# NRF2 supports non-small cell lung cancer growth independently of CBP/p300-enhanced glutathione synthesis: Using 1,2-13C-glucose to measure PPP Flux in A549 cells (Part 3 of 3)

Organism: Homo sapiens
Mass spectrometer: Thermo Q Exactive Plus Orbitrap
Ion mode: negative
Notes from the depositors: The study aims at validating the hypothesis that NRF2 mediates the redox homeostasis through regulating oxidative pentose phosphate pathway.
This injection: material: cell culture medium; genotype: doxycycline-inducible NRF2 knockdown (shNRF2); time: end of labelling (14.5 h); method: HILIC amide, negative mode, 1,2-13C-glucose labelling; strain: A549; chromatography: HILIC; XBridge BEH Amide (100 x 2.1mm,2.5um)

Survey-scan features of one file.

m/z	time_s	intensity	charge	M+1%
115.039	74	1.6e6	1	5
329.233	74	1.4e6	1	19
135.970	74	9.9e5	-	-
101.023	74	6.9e5	-	-
136.990	74	4.3e5	-	-
305.096	74	3.7e5	-	-
217.119	74	3.6e5	-	-
185.117	74	3.2e5	1	13
211.097	74	2.9e5	-	-
101.034	74	2.2e5	-	-
392.229	74	2.0e5	-	-
371.328	74	1.5e5	-	-
145.086	74	1.2e5	-	-
225.113	74	1.1e5	-	-
440.196	74	1.0e5	-	-
128.045	74	1.0e5	-	-
223.097	74	9.9e4	-	-
429.079	74	9.3e4	-	-
287.223	74	8.2e4	-	-
199.097	74	8.0e4	-	-
149.060	74	7.6e4	-	-
113.034	74	7.3e4	-	-
99.006	74	7.2e4	-	-
115.075	75	1.4e6	1	7
101.059	75	8.5e5	1	6
88.011	75	6.7e5	-	-
383.991	75	4.1e5	1	17
169.876	75	2.6e5	-	-
124.990	75	2.2e5	-	-
148.032	75	2.1e5	-	-
255.114	75	2.0e5	-	-
208.054	75	1.8e5	-	-
187.133	75	1.5e5	-	-
356.972	75	1.4e5	-	-
127.075	75	1.4e5	-	-
195.102	75	1.3e5	-	-
185.045	75	1.2e5	-	-
261.109	75	1.1e5	-	-
183.102	75	1.0e5	-	-
201.149	75	9.8e4	-	-
444.406	75	9.7e4	-	-
229.134	75	9.5e4	-	-
181.086	75	9.4e4	-	-
241.144	75	9.1e4	-	-
556.397	75	9.0e4	-	-
365.210	75	8.6e4	-	-
309.171	75	8.5e4	-	-
331.033	75	8.4e4	-	-
135.044	75	8.1e4	-	-
194.038	75	8.0e4	-	-
274.048	75	7.5e4	-	-
229.039	75	7.0e4	-	-
370.108	75	5.0e5	1	21
303.013	75	2.9e5	-	-
425.123	75	2.2e5	1	27
187.060	75	1.6e5	-	-
159.102	75	1.2e5	-	-
302.985	75	1.0e5	-	-
343.089	75	9.7e4	-	-
295.085	75	9.5e4	-	-
348.042	75	9.3e4	-	-
384.096	75	8.7e4	-	-
619.392	75	8.7e4	-	-
96.968	75	8.4e4	-	-
138.055	75	7.6e4	-	-
144.065	75	7.3e4	-	-
342.086	75	7.3e4	-	-
305.172	75	2.0e5	-	-
302.055	75	1.3e5	-	-
327.086	75	1.3e5	-	-
398.124	75	9.2e4	-	-
330.032	76	8.0e5	-	-
115.002	76	4.2e5	-	-
278.000	76	2.0e5	-	-
327.057	76	1.7e5	-	-
305.010	76	1.1e5	-	-
197.118	76	9.6e4	-	-
119.975	76	1.9e5	-	-
125.042	76	1.4e5	-	-
196.010	76	1.1e5	-	-
298.060	76	1.0e5	-	-
143.034	76	8.0e4	-	-
213.113	76	7.0e4	-	-
94.029	76	6.9e4	-	-
129.018	76	8.1e5	1	9
85.028	76	2.2e5	-	-
76.969	76	6.9e4	-	-
202.987	76	4.6e5	1	8
201.025	76	2.3e5	-	-
132.028	76	1.3e5	-	-
169.873	76	8.3e4	-	-
130.991	77	8.5e5	-	-
134.035	77	5.6e5	-	-
248.843	77	2.9e5	-	-
213.055	77	1.7e5	-	-
286.912	77	1.7e5	-	-
328.071	77	1.4e5	-	-
154.946	77	1.4e5	-	-
133.032	77	1.2e5	-	-
369.097	77	6.8e4	-	-
